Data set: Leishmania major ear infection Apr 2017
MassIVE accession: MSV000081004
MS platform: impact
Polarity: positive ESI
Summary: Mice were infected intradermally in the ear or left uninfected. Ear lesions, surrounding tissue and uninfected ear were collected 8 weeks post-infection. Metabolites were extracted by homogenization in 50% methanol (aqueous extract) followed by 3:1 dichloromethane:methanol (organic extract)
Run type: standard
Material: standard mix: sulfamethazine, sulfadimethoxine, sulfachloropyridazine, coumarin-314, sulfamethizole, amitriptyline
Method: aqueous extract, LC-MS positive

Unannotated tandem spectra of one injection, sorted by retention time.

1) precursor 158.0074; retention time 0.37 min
m/e	79.0038	79.0302	84.9640	90.9547	97.0133	99.9403	104.0028	108.9647	124.9793	125.0088	128.9956	133.9853	134.9941	142.9897	143.0307	143.9939	146.9644	152.9564	152.9931	154.9536
Int.	7	7	7	6	33	3	10	4	7	16	4	15	3	100	3	8	4	5	4	5

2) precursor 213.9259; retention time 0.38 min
m/e	84.9669	97.0017	102.9772	120.9673	120.9861	133.9919	134.9791	138.9971	142.9693	142.9917	143.9891	146.9632	152.9966	156.9770	162.9784	168.9769	174.9881	184.9727	194.9949	201.9286	203.9436	204.9520
Int.	100	12	42	10	36	10	9	27	14	29	20	9	9	13	12	12	9	12	12	16	26	31

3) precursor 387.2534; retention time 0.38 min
m/e	95.0380	123.0153	141.0266	155.0047	157.0189	159.0160	159.0410	160.0433	171.0235	173.0147	174.0125	175.0313	185.0470	191.0116	254.9105	271.1532	276.8937	291.3530	314.8905	325.8573	368.8779	375.8281
Int.	12	13	12	22	78	13	10	9	17	100	17	30	9	9	12	12	10	11	15	13	11	10

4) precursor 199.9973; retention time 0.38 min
m/e	80.0584	84.9653	90.9571	94.9888	102.9772	107.9575	108.9535	114.9752	116.9372	125.0089	128.9557	134.9483	149.0218	152.9666	153.9603	161.0142	174.9905	176.9848	188.9804	190.1468	194.9957	196.0139
Int.	15	24	21	18	44	20	15	22	15	17	24	21	20	28	18	25	19	100	20	15	29	19

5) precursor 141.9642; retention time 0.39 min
m/e	74.9586	82.0411	84.9665	88.9426	90.9533	97.0021	97.9730	99.0109	102.9751	107.0236	108.9659	113.0273	113.9689	118.9496	119.0275	120.9898	122.0326	126.9717	131.9798	133.9873	136.9579	138.9961
Int.	14	9	100	7	17	10	12	7	48	9	13	8	15	8	7	16	8	9	9	11	17	10

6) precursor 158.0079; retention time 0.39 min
m/e	79.0032	79.0275	90.9526	97.0149	102.9728	104.0012	106.9984	108.9633	115.0112	124.9851	125.0063	129.9778	133.9852	134.9829	136.9589	142.9891	143.0230	143.9902
Int.	14	4	7	25	3	8	11	3	5	9	13	4	25	4	4	100	6	8

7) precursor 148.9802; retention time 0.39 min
m/e	84.9400	84.9670	88.9582	90.9555	97.0137	100.0334	102.9760	104.0053	105.9429	106.9925	111.0162	113.0406	118.0270	118.9484	120.9877	123.0171	134.9447	134.9999	138.9963	142.9892	144.9700
Int.	5	100	6	10	26	7	46	8	6	5	5	6	5	4	21	4	4	8	17	11	5

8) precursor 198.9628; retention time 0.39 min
m/e	84.9678	90.9544	102.9751	107.0092	118.9241	125.0051	131.9835	134.9506	135.0129	138.9979	152.9549	153.9611	161.9545	164.9757	170.9612	172.9541	174.9768	176.9776	176.9980	188.9796	192.9951	194.9926
Int.	42	31	24	11	11	15	15	18	10	13	19	12	12	18	20	11	100	26	10	15	31	30

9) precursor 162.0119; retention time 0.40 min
m/e	78.9571	84.0168	84.9648	86.0992	90.9565	91.0622	94.0441	96.9438	103.9998	110.0040	113.0053	119.9840	121.0366	122.0541	131.0457	132.9862	136.9579	137.0563	137.9618	139.0362	142.9907	150.9651
Int.	9	13	49	11	15	10	9	9	20	10	10	9	12	13	10	18	20	14	8	9	100	8

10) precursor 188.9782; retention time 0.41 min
m/e	79.0164	84.9674	90.9553	97.9748	100.9999	102.9773	108.9648	113.9710	120.9870	125.9665	126.9738	129.0768	129.9827	142.0020	142.9915	155.9646	158.9826	159.9820	162.0120	163.0171	174.9778	176.9868
Int.	13	100	17	14	12	26	22	12	23	13	12	14	13	13	17	14	26	13	27	17	32	22

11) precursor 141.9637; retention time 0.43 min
m/e	81.0741	82.0751	84.9675	85.0727	90.9552	97.0176	97.9740	100.0346	100.9492	102.9760	105.0257	108.9637	113.9659	120.9900	124.0761	126.0626	128.0293	128.0607	131.9722	133.9511	135.9651	136.9611
Int.	5	6	100	5	23	6	8	12	8	19	10	16	13	15	5	5	5	5	6	6	5	23

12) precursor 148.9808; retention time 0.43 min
m/e	74.9808	75.0350	79.0031	79.0610	82.0182	84.9670	85.0547	97.0161	99.0076	102.9773	104.0043	107.9577	111.0382	113.0071	117.0451	120.9897	122.0238	122.9808	129.9578	135.0023	138.9865	144.0046
Int.	13	17	9	8	7	100	9	24	9	45	10	8	10	16	8	11	11	9	9	9	6	9

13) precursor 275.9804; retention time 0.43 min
m/e	84.9665	102.9776	120.9872	121.0338	168.9285	169.9362	172.9580	194.9550	201.9282	203.9423	204.9486	213.9331	230.9320	231.9343	234.9542	235.9537	238.9208	248.9418	249.1133	252.9639	255.1543	266.9493
Int.	21	14	13	20	16	14	18	13	15	19	18	36	15	18	100	39	23	24	14	72	16	13

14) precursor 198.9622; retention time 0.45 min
m/e	83.0920	84.9657	88.9587	90.9548	102.9761	105.9423	106.9943	128.9559	133.9716	134.9462	137.1040	153.9596	156.9494	156.9710	158.9701	172.9530	174.9830	175.9722	176.9830	188.9779	190.9684	193.9924
Int.	12	46	13	46	32	12	20	30	13	17	12	47	13	15	21	15	100	15	48	49	19	13

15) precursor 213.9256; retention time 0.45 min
m/e	79.0281	84.9671	97.0004	102.9758	120.9887	126.9754	134.9871	138.9964	140.1508	142.9906	143.9907	144.9915	168.9279	168.9801	169.9357	174.9882	184.9683	185.9377	192.9991	201.9246	203.9411	204.9454
Int.	6	100	5	13	10	7	5	5	6	6	8	5	8	5	5	19	8	8	5	5	8	6

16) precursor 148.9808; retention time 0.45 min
m/e	79.0008	84.9664	88.0284	88.9570	88.9896	97.0149	98.9924	102.9776	104.0067	104.0526	119.0797	120.9844	121.0689	122.0654	124.0181	133.0379	135.0023	135.9828	142.9958	143.9908	148.9848
Int.	7	100	9	20	7	8	7	28	8	4	13	11	8	7	8	6	15	7	13	3	6

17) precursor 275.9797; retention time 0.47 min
m/e	84.9655	91.0669	97.0018	102.9770	118.9238	152.9509	158.0208	166.0364	185.9263	186.9427	198.9335	201.9248	203.9470	213.9239	216.9459	219.9433	226.9118	234.9547	252.9640	253.9675	264.9159	266.9525
Int.	9	6	5	11	6	7	5	6	7	10	8	5	30	17	8	8	6	100	49	11	12	13

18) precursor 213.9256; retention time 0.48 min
m/e	79.0316	84.9658	93.0417	102.9743	120.9887	125.9938	137.9651	138.9944	142.9947	144.0031	146.9680	158.9946	168.9744	173.9704	174.1426	174.9930	183.9192	188.9579	190.9736	201.9230	203.9432	204.9528
Int.	6	100	6	17	10	5	6	7	11	7	8	8	12	6	6	12	11	7	7	12	14	11

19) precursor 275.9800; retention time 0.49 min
m/e	84.9657	149.0301	152.9585	169.9376	170.9680	171.0179	185.9339	198.9645	201.9259	203.9401	204.9459	213.9215	216.9419	217.9441	234.9540	235.9540	236.9527	252.9638	253.9660	254.9712	257.9732	272.9214
Int.	6	5	5	9	7	6	6	6	12	18	6	13	5	6	100	15	9	51	6	9	5	6

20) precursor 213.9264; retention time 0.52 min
m/e	79.0289	84.9668	102.9764	104.9639	120.9855	123.9566	128.9616	133.9842	134.9838	139.0007	142.9927	143.9886	148.9849	154.0966	157.0088	161.9288	168.9299	174.9858	203.9423	204.9502	205.9466	213.9293
Int.	8	100	32	4	10	5	4	7	6	10	8	11	4	5	5	4	6	13	11	10	7	7

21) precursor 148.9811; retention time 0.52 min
m/e	79.0040	81.0738	82.0697	84.9670	88.0314	88.9570	88.9985	89.9463	97.0147	99.0062	102.0303	102.9749	104.0053	105.0391	106.0335	120.0293	120.9853	121.0490	138.9962	140.0427	142.9981	146.0363
Int.	12	9	7	100	9	10	7	8	16	10	9	17	13	9	11	9	15	11	20	8	13	12

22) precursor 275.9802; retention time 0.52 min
m/e	84.9683	88.0311	95.0179	135.0000	158.0178	169.9330	179.8028	183.9594	186.9376	190.9871	198.9337	201.9265	203.9435	204.9486	213.9252	231.9355	234.9545	235.9591	252.9647	253.9653	254.9632	264.9127
Int.	10	7	9	7	6	14	8	8	12	7	15	20	28	29	24	10	100	8	66	14	12	9

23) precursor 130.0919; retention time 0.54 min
m/e	84.0549	84.0913	84.9666	88.0304	94.0457	94.9714	94.9992	95.0587	97.0130	102.0255	102.9750	104.0012	106.0124	112.0909	113.0059	114.9783	116.0113	120.9853	124.0227	124.9777	125.0156	130.0942
Int.	4	5	26	6	4	9	16	5	13	4	5	100	5	9	17	4	10	7	5	4	5	6

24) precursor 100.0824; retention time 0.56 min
m/e	82.0597	82.0697	83.0731	97.0327	100.0810
Int.	11	14	9	30	100

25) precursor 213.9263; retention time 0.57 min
m/e	79.0272	83.0916	84.9665	95.0221	102.9764	113.0113	113.9992	120.9868	138.9950	142.9879	143.9769	143.9964	154.9804	164.0244	168.9841	170.9436	184.9817	188.9797	201.9275	203.9445	204.9458	212.0781
Int.	7	4	100	5	24	4	5	29	13	12	4	9	5	4	4	5	4	5	7	18	11	4

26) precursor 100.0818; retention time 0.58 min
m/e	80.0589	82.0700	87.0294	88.0301	96.0052	97.0328	100.0825
Int.	7	19	6	28	8	18	100

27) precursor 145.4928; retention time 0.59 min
m/e	84.9676	85.9695	91.0498	92.0620	94.9975	96.9393	97.9995	100.0159	102.0209	102.9783	104.0037	106.9706	117.0782	118.0771	121.9703	123.9518	128.0566	133.9628	133.9849	139.9978	142.9900	143.9871
Int.	8	6	4	4	11	4	3	5	5	4	24	4	4	4	6	4	5	5	70	4	100	17

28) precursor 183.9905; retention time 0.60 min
m/e	84.9667	90.9540	97.9745	100.0819	106.9680	108.9637	113.9700	114.9703	115.9875	116.9785	118.9492	120.9880	125.9673	131.9790	133.9871	136.9589	141.9641	142.9895	143.9910	159.9743	170.9676	174.9894
Int.	25	52	44	7	6	30	47	6	11	11	9	10	14	100	15	27	14	66	7	13	8	14

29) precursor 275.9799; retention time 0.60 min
m/e	84.9656	149.0234	166.9515	168.9307	169.9334	187.0010	199.9289	201.9268	201.9465	202.9661	203.9425	204.9515	205.0009	211.9287	213.9270	234.9547	235.0495	235.9568	252.9636	254.9715	257.9733	264.9195
Int.	16	12	9	15	8	8	8	12	9	12	17	16	9	8	12	100	8	10	100	10	9	9

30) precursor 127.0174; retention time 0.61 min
m/e	74.9842	82.0658	84.0543	84.9670	97.0118	102.0232	102.9759	104.0028	105.0069	113.0079	120.9860
Int.	6	6	6	100	3	4	29	17	7	3	15

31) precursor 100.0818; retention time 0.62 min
m/e	82.0682	87.0262	88.0166	88.0308	97.0354	100.0818
Int.	11	13	11	13	23	100

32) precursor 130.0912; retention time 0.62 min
m/e	84.9668	85.9926	87.1030	88.0856	88.9581	94.9977	97.0138	97.0346	100.0311	102.0280	102.9791	104.0021	105.0034	106.0708	106.9729	108.9610	113.0063	114.0070	115.0132	124.9795
Int.	13	6	3	4	3	5	10	4	6	4	10	100	3	4	3	3	6	9	4	4

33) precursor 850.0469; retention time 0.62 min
m/e	95.0159	155.9848	175.9930	183.9596	185.9489	212.9712	245.9375	247.9333	254.9722	299.9304	359.9541	431.9406	451.9557	471.9637	523.9454	543.9692	563.9648	675.9884	807.9078	808.0020	809.0068	850.0424
Int.	8	5	10	7	5	6	19	5	7	8	7	5	6	5	6	6	6	11	11	100	17	13

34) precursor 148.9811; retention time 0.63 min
m/e	79.0049	80.9992	84.9657	85.0125	85.0598	88.9618	97.0139	102.9663	103.0591	103.9967	105.0117	106.9669	114.9878	122.0068	122.0263	123.0153	131.9734	133.9856	135.0010	138.9942	142.9892	148.9845
Int.	22	15	100	16	11	46	45	21	12	13	31	13	11	13	22	25	12	11	48	17	20	11

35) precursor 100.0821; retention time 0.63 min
m/e	75.0508	82.0696	88.0308	97.0351	100.0819
Int.	11	10	20	19	100

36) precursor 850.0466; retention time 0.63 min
m/e	95.0185	162.9720	175.9957	183.9570	211.9839	230.9303	243.9586	245.9375	246.9218	254.9674	299.9307	319.9300	411.9395	451.9471	469.9604	471.9699	480.0061	563.9616	675.9742	807.9349	808.0030	809.0155
Int.	10	5	6	4	4	4	4	25	7	7	10	6	7	13	5	4	6	8	10	9	100	18

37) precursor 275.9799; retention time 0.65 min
m/e	84.9672	102.9744	167.0282	168.8954	169.9284	170.9691	180.9463	183.9253	186.9402	188.9807	193.9905	201.9272	204.9449	205.1069	213.9267	216.9468	234.9556	248.9436	252.9645	254.9616	257.9675	266.9604
Int.	10	8	5	6	6	9	7	5	7	8	7	16	8	5	9	7	100	12	45	7	10	6

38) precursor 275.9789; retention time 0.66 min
m/e	79.0598	84.9667	171.0182	174.9904	180.9539	183.9130	186.9422	188.9789	201.9324	203.9427	206.9896	212.9540	213.9303	216.9424	229.0775	234.9548	236.9542	242.9216	252.9660	254.9599	269.9203	274.1732
Int.	9	21	16	13	14	17	20	20	12	14	24	10	34	11	9	100	11	9	71	11	9	9

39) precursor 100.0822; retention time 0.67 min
m/e	82.0709	88.0303	97.0023	100.0823
Int.	17	16	22	100

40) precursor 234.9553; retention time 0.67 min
m/e	76.0331	102.9767	128.9477	153.0081	153.1953	161.9270	162.9682	163.0328	183.9158	184.9614	185.9278	186.9399	187.9529	188.9241	188.9526	201.9288	202.9538	203.9436	204.9480	205.0054	214.9305	234.9553
Int.	7	9	6	6	6	6	10	6	16	7	12	16	6	7	7	16	8	42	34	7	10	100

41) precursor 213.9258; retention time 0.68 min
m/e	79.0258	84.9660	102.9768	104.0025	120.9850	134.9838	138.9947	142.9904	143.9951	148.9811	150.9810	154.9789	162.9987	169.9333	170.9362	174.9865	180.9587	186.9408	194.9577	201.9245	204.9495	213.9287
Int.	4	100	29	4	19	5	21	5	6	4	4	4	6	7	5	8	4	4	7	6	9	7

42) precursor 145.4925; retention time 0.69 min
m/e	81.0771	84.9664	85.0931	86.9653	88.9600	97.0020	102.9764	104.0024	109.0386	113.0041	115.0137	121.9695	124.9827	127.0371	133.9835	134.1391	135.0519	135.9505	138.9944	142.9506	142.9897	143.9886
Int.	5	9	4	4	7	5	6	10	8	6	4	7	8	4	28	4	4	6	6	5	100	6

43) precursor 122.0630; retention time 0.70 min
m/e	78.0370	79.9920	80.0549	84.9675	88.0297	95.0556	96.0509	97.0089	98.0011	99.0002	105.0370	105.0770	106.0339	107.0646	117.0063
Int.	26	10	100	77	20	24	8	12	15	8	10	30	13	18	21

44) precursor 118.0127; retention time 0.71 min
m/e	78.9920	90.9544	94.9521	97.0017	104.0018	113.0088	115.0115	115.9682
Int.	17	12	15	19	100	22	5	11

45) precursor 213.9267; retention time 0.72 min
m/e	79.0283	84.9667	97.0376	98.9971	102.9769	120.9864	133.9887	138.9922	142.9881	143.9870	151.9908	158.9942	166.9578	169.9381	174.9894	186.9340	188.0055	189.9843	201.9266	203.9437	204.9430	213.9265
Int.	9	100	5	4	15	19	7	8	17	20	6	7	4	11	18	7	5	6	5	16	10	9

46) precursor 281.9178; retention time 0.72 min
m/e	156.9072	156.9997	157.1080	168.9709	173.0116	201.9264	203.9426	204.9569	214.8980	220.0359	227.8851	231.9381	244.9413	245.8977	252.9639	255.8938	262.9558	263.9071	264.9070	265.9082	272.9279	281.9185
Int.	4	4	4	4	3	4	9	13	3	3	4	5	5	7	6	3	4	100	11	6	5	34

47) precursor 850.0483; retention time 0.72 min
m/e	153.9906	175.9918	234.9712	243.9399	245.9400	248.9143	256.9633	266.9303	281.9714	317.9403	319.9376	411.9382	451.9542	543.9644	655.9692	675.9865	694.0032	765.9498	807.8901	807.9999	809.0098	850.0536
Int.	6	6	4	7	28	7	10	13	4	6	15	6	15	9	6	16	5	4	5	100	17	7

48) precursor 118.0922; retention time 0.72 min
m/e	85.9936	94.9962	96.9669	97.0018	104.0019	113.0037	115.0122	118.0930
Int.	11	26	6	15	100	10	30	41

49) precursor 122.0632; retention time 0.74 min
m/e	77.0472	80.0572	84.9660	94.0559	94.9959	95.0139	95.0423	95.0570	97.0054	97.0358	98.0023	101.0113	102.9758	104.0033	104.0472	105.0769	115.0099	116.0110	117.0083
Int.	16	100	20	17	35	11	20	19	23	21	11	20	16	28	17	14	16	33	14

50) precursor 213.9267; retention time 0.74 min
m/e	79.0366	84.9664	102.9773	117.9757	120.9856	125.9929	133.1777	133.9699	138.9966	142.9861	143.9928	148.9549	157.0067	162.0096	168.9282	170.9242	172.9690	174.9888	183.9109	201.9334	203.9421	204.9506
Int.	5	100	39	5	12	7	5	5	10	16	7	4	5	6	5	4	4	21	5	7	13	10

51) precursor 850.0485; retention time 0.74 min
m/e	92.0372	155.9907	171.9989	175.9908	234.9682	243.9390	245.9401	247.9352	248.9204	266.9265	289.9434	299.9295	319.9349	337.9484	498.4927	543.9496	655.6744	675.9843	693.9895	788.1915	808.0023	808.9993
Int.	5	5	5	10	5	5	10	4	5	5	4	8	8	4	4	7	4	17	5	4	100	14

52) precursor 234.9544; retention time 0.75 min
m/e	80.0548	90.9518	102.9729	118.0399	147.0151	166.0888	169.9355	174.9741	181.9190	183.9168	186.9384	187.0276	188.9779	198.9422	201.9250	203.9428	204.9508	205.9369	208.9283	216.9470	219.9356	234.9544
Int.	8	8	8	8	9	10	28	10	9	26	15	8	9	13	23	9	60	15	8	18	21	100

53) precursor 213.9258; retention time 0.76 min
m/e	75.0332	84.9665	95.0228	100.0832	102.9766	112.9891	120.9862	133.9754	138.9951	143.9918	144.9809	155.9620	158.9958	159.1146	169.9375	171.9787	174.9896	186.9360	201.9274	203.9409	204.9483	213.9252
Int.	4	100	4	5	31	4	20	4	4	9	4	5	7	4	5	4	8	5	4	14	8	6

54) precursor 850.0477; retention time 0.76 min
m/e	175.9907	232.9249	243.9439	245.9388	254.9753	266.9281	267.9828	299.9259	317.9425	319.9398	321.0492	324.9385	337.9545	346.9778	451.9641	483.5256	563.9774	655.9705	675.9899	695.9872	808.0050	808.9863
Int.	9	6	10	32	10	19	6	6	6	7	7	5	7	6	10	5	8	16	14	8	100	18

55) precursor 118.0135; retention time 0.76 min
m/e	75.0339	76.9888	78.9905	90.0479	91.0600	97.0014	103.0596	104.0014	105.0564	108.9660	113.0080	114.0284	115.0090
Int.	14	11	9	15	9	32	11	100	11	13	58	17	13

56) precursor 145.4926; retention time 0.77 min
m/e	84.9661	85.9692	90.9551	100.1254	104.0023	124.9784	133.9846	134.1781	142.9638	142.9901	143.9891
Int.	8	3	4	3	16	7	41	3	3	100	9

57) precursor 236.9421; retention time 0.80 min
m/e	80.0265	81.0171	90.9572	168.9275	169.9369	170.1524	174.9882	183.9144	185.9306	186.9376	186.9917	188.9755	189.0577	201.9212	203.9423	204.9498	213.9249	214.9231	214.9433	218.9379	231.9423	234.9514
Int.	11	25	14	22	27	11	16	41	12	18	17	11	10	20	100	85	58	12	20	14	16	20

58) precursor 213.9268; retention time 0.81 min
m/e	84.9663	102.9761	110.0026	120.9866	126.9944	129.0013	133.9886	134.9872	138.9961	143.9940	144.0064	162.0137	165.0512	167.9167	168.9577	174.9872	186.9350	188.9790	201.9259	203.9452	204.9501
Int.	100	34	3	17	6	3	9	6	13	8	8	6	3	4	4	4	4	5	5	9	7

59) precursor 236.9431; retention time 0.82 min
m/e	88.9598	122.9781	134.9301	168.9261	169.9325	174.9909	183.9174	184.9356	185.9303	186.9394	187.9366	201.9247	203.9411	204.9496	205.9457	206.9458	207.9706	213.9290	214.9320	216.9647	219.9252	234.9581
Int.	13	14	13	24	28	33	20	14	16	56	14	45	100	86	17	19	17	39	15	14	20	17

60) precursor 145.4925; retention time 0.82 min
m/e	78.9928	79.0636	84.9655	85.0687	97.0011	99.0092	102.9780	103.0122	104.0017	115.9781	122.0287	128.9559	133.9853	134.1567	134.9869	142.9891
Int.	6	3	8	3	5	3	7	5	4	4	5	3	47	3	3	100

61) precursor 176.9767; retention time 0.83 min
m/e	79.0032	84.9656	86.0238	88.9592	89.0318	89.9482	90.9524	95.0158	97.0156	104.0037	106.9999	124.9812	125.0079	142.0759	145.0242	148.0244	149.0094	151.0812	152.9575	158.9742	170.9689	171.9676
Int.	43	34	14	27	16	22	17	21	100	23	42	16	37	16	16	25	18	16	19	45	30	14

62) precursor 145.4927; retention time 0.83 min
m/e	84.9660	88.9618	90.9574	97.0011	100.1011	100.9487	102.9736	106.9697	108.9625	116.0066	116.9358	119.9714	120.0364	133.9653	133.9858	136.0367	142.9895	143.9886
Int.	7	4	3	4	4	4	4	3	3	4	3	4	6	3	20	4	100	13

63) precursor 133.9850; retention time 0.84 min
m/e	78.0403	79.0022	81.0083	87.1064	90.9548	91.0637	97.0003	97.9617	104.0005	104.9061	115.9773	117.0096	117.9407	123.0095	124.9791	125.0056	125.9611	133.9857
Int.	10	25	12	22	9	14	24	14	37	7	9	19	12	11	62	11	10	100
